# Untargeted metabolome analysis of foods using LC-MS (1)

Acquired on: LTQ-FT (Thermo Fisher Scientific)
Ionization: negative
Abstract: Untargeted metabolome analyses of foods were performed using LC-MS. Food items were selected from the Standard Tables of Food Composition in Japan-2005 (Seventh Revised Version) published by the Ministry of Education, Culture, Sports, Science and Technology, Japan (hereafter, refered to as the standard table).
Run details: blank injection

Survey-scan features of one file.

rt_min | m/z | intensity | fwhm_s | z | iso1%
100.59 | 443.249 | 9.6e2 | 61 | - | -
100.59 | 354.219 | 9.2e2 | 57 | - | -
100.59 | 424.275 | 9.1e2 | 27 | - | -
100.59 | 661.511 | 8.7e2 | 29 | - | -
100.59 | 501.202 | 8.4e2 | 16 | - | -
100.59 | 481.230 | 8.4e2 | 18 | - | -
100.59 | 591.244 | 8.0e2 | 43 | - | -
100.59 | 701.559 | 7.8e2 | 61 | - | -
100.63 | 481.137 | 1.6e3 | 57 | - | -
100.63 | 517.969 | 1.6e3 | 283 | - | -
100.63 | 472.277 | 1.5e3 | 64 | - | -
100.63 | 493.131 | 1.5e3 | 67 | - | -
100.63 | 845.085 | 1.4e3 | 54 | - | -
100.63 | 745.545 | 1.4e3 | 118 | - | -
100.63 | 421.227 | 1.4e3 | 53 | - | -
100.63 | 750.994 | 1.4e3 | 218 | - | -
100.63 | 327.218 | 1.3e3 | 124 | - | -
100.63 | 747.871 | 1.2e3 | 73 | - | -
100.63 | 522.223 | 1.1e3 | 54 | - | -
100.63 | 643.320 | 9.5e2 | 19 | - | -
100.63 | 505.244 | 8.4e2 | 26 | - | -
100.63 | 275.169 | 8.3e2 | 21 | - | -
100.63 | 518.218 | 8.2e2 | 48 | - | -
100.63 | 521.095 | 7.8e2 | 21 | - | -
100.68 | 1034.847 | 1.9e3 | 59 | - | -
100.68 | 413.195 | 1.8e3 | 77 | - | -
100.68 | 255.197 | 1.7e3 | 57 | - | -
100.68 | 399.216 | 1.4e3 | 141 | - | -
100.68 | 505.261 | 1.3e3 | 43 | - | -
100.68 | 347.245 | 1.3e3 | 171 | - | -
100.68 | 440.287 | 1.3e3 | 29 | - | -
100.68 | 441.209 | 1.2e3 | 58 | - | -
100.68 | 517.224 | 9.3e2 | 26 | - | -
100.68 | 436.246 | 7.4e2 | 26 | - | -
100.72 | 493.225 | 2.5e3 | 61 | - | -
100.72 | 439.193 | 1.9e3 | 75 | - | -
100.72 | 312.173 | 1.9e3 | 210 | - | -
100.72 | 920.780 | 1.7e3 | 21 | - | -
100.72 | 630.962 | 1.5e3 | 88 | - | -
100.72 | 518.266 | 1.5e3 | 64 | - | -
